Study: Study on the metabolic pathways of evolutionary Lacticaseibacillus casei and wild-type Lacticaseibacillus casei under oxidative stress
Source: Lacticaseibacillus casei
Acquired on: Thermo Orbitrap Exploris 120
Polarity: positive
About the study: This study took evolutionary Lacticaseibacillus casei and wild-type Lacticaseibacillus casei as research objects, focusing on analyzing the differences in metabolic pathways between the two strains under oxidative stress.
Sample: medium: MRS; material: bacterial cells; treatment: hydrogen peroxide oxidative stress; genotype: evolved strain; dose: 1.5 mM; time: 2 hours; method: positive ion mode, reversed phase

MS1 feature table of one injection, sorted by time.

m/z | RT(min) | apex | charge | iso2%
202.0686 | 0.58 | 1.1e7 | 1 | -
190.9119 | 0.58 | 9.0e6 | - | -
478.8358 | 0.58 | 8.5e6 | - | -
371.0317 | 0.58 | 8.5e6 | 1 | 9
410.8483 | 0.58 | 7.9e6 | - | -
287.0703 | 0.58 | 7.9e6 | 1 | -
303.0443 | 0.58 | 6.7e6 | 1 | -
546.8232 | 0.58 | 6.0e6 | - | -
179.0903 | 0.58 | 5.9e6 | - | -
342.8608 | 0.58 | 5.3e6 | - | -
439.0191 | 0.58 | 4.5e6 | - | -
682.7982 | 0.58 | 4.4e6 | - | -
590.9680 | 0.58 | 4.0e6 | - | -
522.9805 | 0.58 | 3.8e6 | - | -
494.8097 | 0.58 | 3.2e6 | - | -
423.0452 | 0.58 | 3.2e6 | - | -
454.9932 | 0.58 | 2.8e6 | - | -
562.7971 | 0.58 | 2.7e6 | - | -
630.7847 | 0.58 | 2.5e6 | - | -
726.9435 | 0.58 | 2.5e6 | - | -
426.8220 | 0.58 | 2.5e6 | - | -
276.8713 | 0.58 | 2.4e6 | - | -
698.7724 | 0.58 | 2.4e6 | - | -
606.9422 | 0.58 | 2.1e6 | - | -
480.8340 | 0.58 | 2.0e6 | - | -
766.7598 | 0.58 | 2.0e6 | - | -
218.0425 | 0.59 | 7.3e6 | - | -
251.0307 | 0.59 | 5.3e6 | - | -
349.2308 | 0.59 | 5.1e6 | 1 | -
124.9227 | 0.59 | 3.9e6 | - | -
371.2127 | 0.59 | 3.1e6 | - | -
319.0183 | 0.59 | 2.7e6 | - | -
452.8539 | 0.59 | 2.4e6 | - | -
196.0482 | 0.59 | 2.3e6 | - | -
248.8914 | 0.59 | 6.1e6 | - | -
332.8528 | 0.59 | 5.0e6 | - | -
316.8789 | 0.59 | 4.8e6 | - | -
264.8653 | 0.59 | 4.5e6 | - | -
271.9520 | 0.59 | 3.0e6 | - | -
400.8402 | 0.59 | 3.0e6 | - | -
468.8277 | 0.59 | 2.8e6 | - | -
384.8664 | 0.59 | 2.6e6 | - | -
348.8268 | 0.59 | 2.5e6 | - | -
232.9173 | 0.59 | 2.5e6 | - | -
300.9050 | 0.59 | 2.2e6 | - | -
359.1533 | 0.59 | 2.2e6 | - | -
484.8018 | 0.59 | 2.2e6 | - | -
416.8141 | 0.59 | 2.0e6 | - | -
255.9780 | 0.59 | 2.0e6 | - | -
287.9261 | 0.59 | 1.9e6 | - | -
196.8779 | 0.60 | 1.3e7 | - | -
265.1117 | 0.60 | 7.1e6 | 1 | -
165.9877 | 0.60 | 4.2e6 | - | -
150.0138 | 0.60 | 3.7e6 | - | -
164.9300 | 0.60 | 3.5e6 | - | -
212.8518 | 0.60 | 3.5e6 | - | -
317.0598 | 0.60 | 3.0e6 | - | -
301.9626 | 0.60 | 2.9e6 | - | -
357.2498 | 0.60 | 2.5e6 | - | -
181.9616 | 0.60 | 2.5e6 | - | -
333.0340 | 0.60 | 2.2e6 | - | -
142.9481 | 0.60 | 9.4e6 | - | -
158.9220 | 0.60 | 7.6e6 | - | -
192.9986 | 0.60 | 6.1e6 | - | -
177.0246 | 0.60 | 6.0e6 | - | -
432.2216 | 0.60 | 5.3e6 | - | -
178.0086 | 0.60 | 3.7e6 | - | -
193.9826 | 0.60 | 3.6e6 | - | -
174.8961 | 0.60 | 3.5e6 | - | -
295.0778 | 0.60 | 3.1e6 | - | -
323.0114 | 0.61 | 1.3e7 | - | -
219.0264 | 0.61 | 1.3e7 | - | -
155.0427 | 0.61 | 1.2e7 | - | -
278.8807 | 0.61 | 8.5e6 | - | -
262.9067 | 0.61 | 7.1e6 | - | -
162.0761 | 0.61 | 6.6e6 | - | -
176.1161 | 0.61 | 6.3e6 | - | -
171.0166 | 0.61 | 6.2e6 | - | -
246.1811 | 0.61 | 5.7e6 | - | -
192.0242 | 0.61 | 4.9e6 | - | -
158.0924 | 0.61 | 4.4e6 | - | -
207.9981 | 0.61 | 3.4e6 | - | -
238.0450 | 0.61 | 3.4e6 | - | -
260.0740 | 0.61 | 3.3e6 | - | -
303.1775 | 0.61 | 3.2e6 | - | -
294.8547 | 0.61 | 3.1e6 | - | -
123.5942 | 0.61 | 2.8e6 | - | -
246.1561 | 0.61 | 2.8e6 | - | -
189.1345 | 0.61 | 2.4e6 | - | -
329.1931 | 0.61 | 1.3e7 | 1 | -
74.0600 | 0.61 | 1.1e7 | - | -
225.0980 | 0.61 | 8.8e6 | - | -
180.0866 | 0.61 | 7.2e6 | - | -
165.1001 | 0.61 | 7.0e6 | 2 | -
188.0350 | 0.61 | 6.4e6 | - | -
380.0952 | 0.61 | 6.2e6 | 1 | -
290.1457 | 0.61 | 5.3e6 | - | -
255.1450 | 0.61 | 4.5e6 | - | -
274.0897 | 0.61 | 4.5e6 | - | -
117.1022 | 0.61 | 4.4e6 | - | -
216.1342 | 0.61 | 4.3e6 | - | -
261.1556 | 0.61 | 4.3e6 | - | -
361.1829 | 0.61 | 4.0e6 | - | -
244.1654 | 0.61 | 3.8e6 | - | -
347.1673 | 0.61 | 3.6e6 | - | -
126.0662 | 0.61 | 3.6e6 | - | -
318.1295 | 0.61 | 3.6e6 | - | -
304.1614 | 0.61 | 3.5e6 | - | -
319.1611 | 0.61 | 2.9e6 | - | -
233.1244 | 0.61 | 2.7e6 | - | -
253.1291 | 0.61 | 2.5e6 | - | -
191.1137 | 0.61 | 2.5e6 | - | -
243.1449 | 0.61 | 2.4e6 | - | -
224.1128 | 0.61 | 2.4e6 | - | -
204.0088 | 0.61 | 2.3e6 | - | -
365.6955 | 0.61 | 2.3e6 | - | -
290.0848 | 0.61 | 2.2e6 | - | -
268.1025 | 0.62 | 1.4e7 | 1 | -
186.1236 | 0.62 | 1.1e7 | 1 | -
88.0393 | 0.62 | 9.4e6 | - | -
274.1872 | 0.62 | 9.2e6 | 1 | -
184.0726 | 0.62 | 7.4e6 | - | -
238.0919 | 0.62 | 6.0e6 | 1 | -
689.2111 | 0.62 | 5.6e6 | 1 | -
116.0342 | 0.62 | 4.8e6 | - | -
204.0977 | 0.62 | 4.2e6 | - | -
170.0422 | 0.62 | 4.2e6 | - | -
216.0630 | 0.62 | 3.5e6 | - | -
321.1403 | 0.62 | 2.0e6 | - | -
91.0520 | 0.62 | 2.0e6 | - | -
132.0655 | 0.62 | 1.2e7 | - | -
295.1134 | 0.62 | 1.1e7 | 1 | -
250.0919 | 0.62 | 7.3e6 | - | -
112.0505 | 0.62 | 4.1e6 | - | -
277.1393 | 0.62 | 3.8e6 | - | -
88.0755 | 0.62 | 3.2e6 | - | -
137.5972 | 0.62 | 2.7e6 | - | -
278.0872 | 0.62 | 2.1e6 | - | -
178.0709 | 0.62 | 2.0e6 | - | -
185.1284 | 0.62 | 2.0e6 | - | -
248.1127 | 0.63 | 1.5e7 | 1 | -
115.0865 | 0.63 | 1.4e7 | - | -
189.0869 | 0.63 | 1.1e7 | 1 | -
191.0661 | 0.63 | 7.0e6 | - | -
159.0763 | 0.63 | 6.7e6 | - | -
275.1348 | 0.63 | 4.5e6 | - | -
248.0876 | 0.63 | 4.1e6 | - | -
74.0236 | 0.63 | 3.7e6 | - | -
216.0864 | 0.63 | 3.5e6 | - | -
207.0974 | 0.63 | 3.3e6 | - | -
814.2819 | 0.63 | 3.0e6 | - | -
230.1497 | 0.63 | 2.3e6 | - | -
277.1029 | 0.63 | 2.3e6 | - | -
376.1459 | 0.63 | 2.1e6 | - | -
221.0767 | 0.63 | 2.1e6 | - | -
149.0575 | 0.63 | 2.0e6 | - | -
325.1601 | 0.63 | 1.9e6 | - | -
177.0868 | 0.63 | 9.0e6 | 1 | -
230.1133 | 0.63 | 8.8e6 | - | -
264.1076 | 0.63 | 8.5e6 | - | -
652.2291 | 0.63 | 4.1e6 | 1 | -
282.0869 | 0.63 | 3.6e6 | 2 | -
253.0929 | 0.63 | 3.4e6 | - | -
594.2237 | 0.63 | 2.6e6 | - | -
149.0266 | 0.63 | 2.5e6 | - | -
401.1234 | 0.63 | 2.1e6 | - | -
638.2137 | 0.63 | 1.9e6 | - | -
229.1293 | 0.63 | 6.8e6 | - | -
527.1581 | 0.63 | 4.4e6 | 1 | -
247.1398 | 0.63 | 3.2e6 | - | -
239.1136 | 0.63 | 3.1e6 | - | -
75.0263 | 0.63 | 2.6e6 | - | -
338.1558 | 0.63 | 2.1e6 | - | -
292.1025 | 0.64 | 1.0e7 | 1 | -
203.1025 | 0.64 | 9.5e6 | 1 | -
325.1128 | 0.64 | 8.3e6 | 1 | -
244.1402 | 0.64 | 7.6e6 | - | -
186.6156 | 0.64 | 5.5e6 | - | -
372.2241 | 0.64 | 4.6e6 | - | -
221.1129 | 0.64 | 4.4e6 | - | -
462.1812 | 0.64 | 2.8e6 | 1 | -
271.1512 | 0.64 | 2.3e6 | - | -
264.1186 | 0.64 | 2.1e6 | - | -
219.0474 | 0.64 | 1.2e7 | 1 | -
235.0923 | 0.64 | 1.0e7 | 1 | 7
88.0756 | 0.64 | 9.4e6 | - | -
490.1764 | 0.64 | 9.0e6 | 1 | -
70.0651 | 0.64 | 8.7e6 | - | -
390.1618 | 0.64 | 6.9e6 | 1 | -
85.0284 | 0.64 | 6.4e6 | - | -
187.0712 | 0.64 | 5.7e6 | - | -
145.0495 | 0.64 | 5.3e6 | - | -
603.1532 | 0.64 | 5.0e6 | 1 | -
193.6234 | 0.64 | 4.8e6 | 2 | -
259.1705 | 0.64 | 4.0e6 | 2 | -
476.1608 | 0.64 | 3.3e6 | 1 | -
231.6227 | 0.64 | 2.8e6 | 2 | -
235.0213 | 0.64 | 2.8e6 | - | -
290.0757 | 0.64 | 2.7e6 | - | -
97.0284 | 0.64 | 2.4e6 | - | -
294.6402 | 0.64 | 2.3e6 | 2 | -
163.0600 | 0.64 | 2.3e6 | - | -
238.1165 | 0.64 | 2.2e6 | - | -
489.1926 | 0.65 | 7.5e6 | 1 | -
208.6161 | 0.65 | 6.6e6 | 2 | -
432.1710 | 0.65 | 6.4e6 | 1 | -
138.0549 | 0.65 | 5.4e6 | - | -
225.0157 | 0.65 | 5.0e6 | - | -
441.1001 | 0.65 | 4.2e6 | 1 | -
134.0811 | 0.65 | 3.6e6 | - | -
547.1979 | 0.65 | 3.5e6 | 1 | -
377.1303 | 0.65 | 3.4e6 | - | -
353.1668 | 0.65 | 3.4e6 | - | -
146.1175 | 0.65 | 2.9e6 | - | -
236.1127 | 0.65 | 2.6e6 | - | -
277.1504 | 0.65 | 2.5e6 | - | -
339.1397 | 0.65 | 2.3e6 | - | -
193.6108 | 0.65 | 2.3e6 | - | -
429.9353 | 0.65 | 2.3e6 | - | -
140.0107 | 0.65 | 2.2e6 | - | -
448.1666 | 0.65 | 2.1e6 | - | -
161.0919 | 0.65 | 2.1e6 | - | -
184.0639 | 0.65 | 1.9e6 | - | -
527.9124 | 0.65 | 1.9e6 | - | -
306.0485 | 0.65 | 8.7e6 | - | -
292.1138 | 0.65 | 7.6e6 | 1 | -
136.0426 | 0.65 | 6.6e6 | - | -
367.1348 | 0.65 | 6.1e6 | 1 | -
279.0474 | 0.65 | 4.8e6 | - | -
336.1401 | 0.65 | 4.5e6 | 1 | -
416.2251 | 0.65 | 3.8e6 | - | -
349.1353 | 0.65 | 2.3e6 | - | -
207.6209 | 0.65 | 2.1e6 | - | -
381.0793 | 0.66 | 1.3e7 | 1 | -
309.1292 | 0.66 | 7.2e6 | - | -
524.1642 | 0.66 | 3.2e6 | - | -
218.1247 | 0.66 | 3.0e6 | - | -
262.0402 | 0.66 | 2.5e6 | - | -
458.1865 | 0.66 | 2.2e6 | - | -
344.1009 | 0.66 | 1.1e7 | 1 | -
249.1080 | 0.66 | 1.1e7 | 1 | -
261.1556 | 0.66 | 6.0e6 | 1 | -
191.1025 | 0.66 | 5.8e6 | - | -
127.0389 | 0.66 | 3.8e6 | - | -
329.1567 | 0.67 | 1.2e7 | 1 | -
134.1175 | 0.67 | 6.7e6 | - | -
231.0974 | 0.67 | 4.6e6 | - | -
360.1500 | 0.67 | 3.4e6 | - | -
332.1560 | 0.67 | 3.1e6 | - | -
204.0300 | 0.67 | 2.6e6 | - | -
198.0873 | 0.67 | 2.5e6 | - | -
326.0903 | 0.67 | 2.4e6 | - | -
255.1451 | 0.67 | 7.6e6 | 1 | -
233.0631 | 0.67 | 6.1e6 | - | -
263.0873 | 0.67 | 5.5e6 | - | -
277.1030 | 0.67 | 5.2e6 | - | -
356.0758 | 0.67 | 3.5e6 | - | -
234.1079 | 0.67 | 3.3e6 | - | -
380.6770 | 0.67 | 2.9e6 | 2 | -
145.0607 | 0.67 | 2.8e6 | - | -
319.1246 | 0.67 | 2.6e6 | - | -
239.6200 | 0.67 | 2.4e6 | - | -
291.9068 | 0.67 | 2.2e6 | - | -
249.0375 | 0.67 | 2.2e6 | - | -
155.5916 | 0.67 | 2.0e6 | - | -
131.1179 | 0.68 | 3.4e6 | - | -
285.1669 | 0.68 | 2.7e6 | - | -
126.0662 | 0.68 | 2.3e6 | - | -
339.1274 | 0.68 | 2.2e6 | - | -
332.9668 | 0.68 | 2.1e6 | - | -
100.0757 | 0.68 | 1.2e7 | - | -
260.1968 | 0.68 | 1.2e7 | - | -
272.1352 | 0.68 | 9.3e6 | - | -
319.1612 | 0.68 | 9.3e6 | - | -
263.1060 | 0.68 | 7.7e6 | - | -
232.1291 | 0.68 | 6.0e6 | - | -
156.0767 | 0.68 | 4.7e6 | - | -
101.0597 | 0.68 | 4.0e6 | - | -
216.0978 | 0.68 | 3.5e6 | - | -
204.0866 | 0.68 | 3.0e6 | - | -
74.0965 | 0.68 | 2.8e6 | - | -
298.1010 | 0.68 | 2.5e6 | - | -
325.0435 | 0.68 | 1.9e6 | - | -
130.6021 | 0.69 | 1.4e7 | - | -
100.5915 | 0.69 | 1.1e7 | - | -
275.1349 | 0.69 | 1.1e7 | 1 | -
400.2303 | 0.69 | 1.0e7 | 1 | -
135.0840 | 0.69 | 9.6e6 | - | -
269.1607 | 0.69 | 9.3e6 | - | -
318.1299 | 0.69 | 6.9e6 | - | -
209.0921 | 0.69 | 6.5e6 | - | -
272.1717 | 0.69 | 5.5e6 | - | -
498.2309 | 0.69 | 5.1e6 | 3 | -
329.1930 | 0.69 | 4.7e6 | - | -
278.1344 | 0.69 | 4.0e6 | - | -
146.0812 | 0.69 | 3.5e6 | - | -
366.6671 | 0.69 | 3.1e6 | - | -
291.4788 | 0.69 | 1.5e7 | 3 | -
436.7148 | 0.69 | 1.2e7 | 2 | -
112.0506 | 0.69 | 1.1e7 | - | -
375.1511 | 0.69 | 1.1e7 | - | -
416.1959 | 0.69 | 8.9e6 | 2 | -
238.6178 | 0.69 | 7.8e6 | - | -
212.1045 | 0.69 | 6.7e6 | - | -
464.7283 | 0.69 | 5.2e6 | 2 | -
306.1295 | 0.69 | 5.1e6 | - | -
144.1019 | 0.69 | 5.1e6 | - | -
408.2340 | 0.69 | 5.1e6 | - | -
310.1542 | 0.69 | 5.0e6 | 3 | -
178.1074 | 0.69 | 3.7e6 | - | -
305.1455 | 0.69 | 3.7e6 | - | -
373.9247 | 0.69 | 3.3e6 | - | -
476.2288 | 0.69 | 2.6e6 | - | -
320.1089 | 0.69 | 2.5e6 | - | -
364.1351 | 0.69 | 2.5e6 | - | -
361.2079 | 0.69 | 2.2e6 | - | -
160.0968 | 0.69 | 2.2e6 | - | -
254.0870 | 0.69 | 2.2e6 | - | -
438.1719 | 0.69 | 2.2e6 | - | -
166.1081 | 0.69 | 2.0e6 | - | -
262.1034 | 0.70 | 1.1e7 | - | -
373.1716 | 0.70 | 1.1e7 | 1 | -
248.1240 | 0.70 | 8.8e6 | - | -
205.1183 | 0.70 | 8.3e6 | - | -
363.1510 | 0.70 | 7.2e6 | - | -
174.1181 | 0.70 | 6.9e6 | - | -
128.0706 | 0.70 | 6.7e6 | - | -
216.6262 | 0.70 | 6.2e6 | - | -
333.1405 | 0.70 | 5.6e6 | - | -
391.1462 | 0.70 | 5.6e6 | - | -
303.2027 | 0.70 | 4.8e6 | - | -
111.0553 | 0.70 | 4.7e6 | - | -
202.6230 | 0.70 | 4.3e6 | - | -
187.6235 | 0.70 | 4.2e6 | - | -
143.0815 | 0.70 | 3.8e6 | - | -
194.6313 | 0.70 | 3.7e6 | - | -
331.2088 | 0.70 | 3.6e6 | - | -
375.2227 | 0.70 | 3.3e6 | - | -
304.1610 | 0.70 | 2.8e6 | - | -
334.1245 | 0.70 | 2.8e6 | - | -
114.5946 | 0.70 | 2.7e6 | - | -
167.0928 | 0.70 | 2.6e6 | - | -
495.2177 | 0.70 | 2.4e6 | - | -
252.1448 | 0.70 | 2.3e6 | - | -
159.0764 | 0.70 | 2.1e6 | - | -
538.2187 | 0.70 | 2.1e6 | - | -
436.2398 | 0.70 | 2.1e6 | - | -
199.6234 | 0.70 | 2.1e6 | - | -
125.0710 | 0.70 | 2.0e6 | - | -
221.6240 | 0.70 | 2.0e6 | - | -
341.6852 | 0.70 | 1.5e7 | 2 | -
272.6397 | 0.70 | 1.3e7 | 2 | -
152.0567 | 0.70 | 1.3e7 | - | -
288.2030 | 0.70 | 1.3e7 | - | -
247.1288 | 0.70 | 1.2e7 | - | -
217.1292 | 0.70 | 1.2e7 | - | -
233.1131 | 0.70 | 1.2e7 | - | -
388.1826 | 0.70 | 1.0e7 | 1 | -
427.7093 | 0.70 | 9.6e6 | 2 | -
144.6052 | 0.70 | 9.5e6 | - | -
203.1027 | 0.70 | 9.1e6 | - | -
195.1235 | 0.70 | 8.9e6 | - | -
129.1022 | 0.70 | 8.4e6 | - | -
249.1450 | 0.70 | 8.0e6 | 2 | -
162.0761 | 0.70 | 7.6e6 | - | -
262.1395 | 0.70 | 7.6e6 | - | -
219.1339 | 0.70 | 7.6e6 | - | -
462.1833 | 0.70 | 7.5e6 | - | -
331.1612 | 0.70 | 7.4e6 | 2 | -
333.2132 | 0.70 | 7.3e6 | - | -
306.1665 | 0.70 | 7.3e6 | 2 | -
317.2184 | 0.70 | 7.2e6 | - | -
446.1881 | 0.70 | 6.9e6 | - | -
84.0808 | 0.70 | 6.8e6 | - | -
347.2290 | 0.70 | 6.8e6 | - | -
420.1724 | 0.70 | 6.5e6 | - | -
167.1102 | 0.70 | 6.0e6 | - | -
356.6907 | 0.70 | 6.0e6 | - | -
445.2041 | 0.70 | 5.8e6 | - | -
260.1240 | 0.70 | 5.6e6 | - | -
406.2066 | 0.70 | 5.4e6 | 2 | -
102.0913 | 0.70 | 5.2e6 | - | -
257.1424 | 0.70 | 5.2e6 | - | -
404.1774 | 0.70 | 5.2e6 | - | -
247.1401 | 0.70 | 5.1e6 | - | -
289.1514 | 0.70 | 5.0e6 | - | -
188.1156 | 0.70 | 4.9e6 | - | -
343.1727 | 0.70 | 4.8e6 | - | -
86.0965 | 0.70 | 4.6e6 | - | -
397.2201 | 0.70 | 4.6e6 | - | -
310.1766 | 0.70 | 4.6e6 | - | -
290.1347 | 0.70 | 4.6e6 | - | -
347.1560 | 0.70 | 4.5e6 | - | -
224.1281 | 0.70 | 4.4e6 | - | -
274.1396 | 0.70 | 4.4e6 | - | -
352.6643 | 0.70 | 4.2e6 | - | -
166.1206 | 0.70 | 4.2e6 | - | -
451.7117 | 0.70 | 4.1e6 | 2 | -
299.1716 | 0.70 | 4.0e6 | - | -
544.2729 | 0.70 | 4.0e6 | - | -
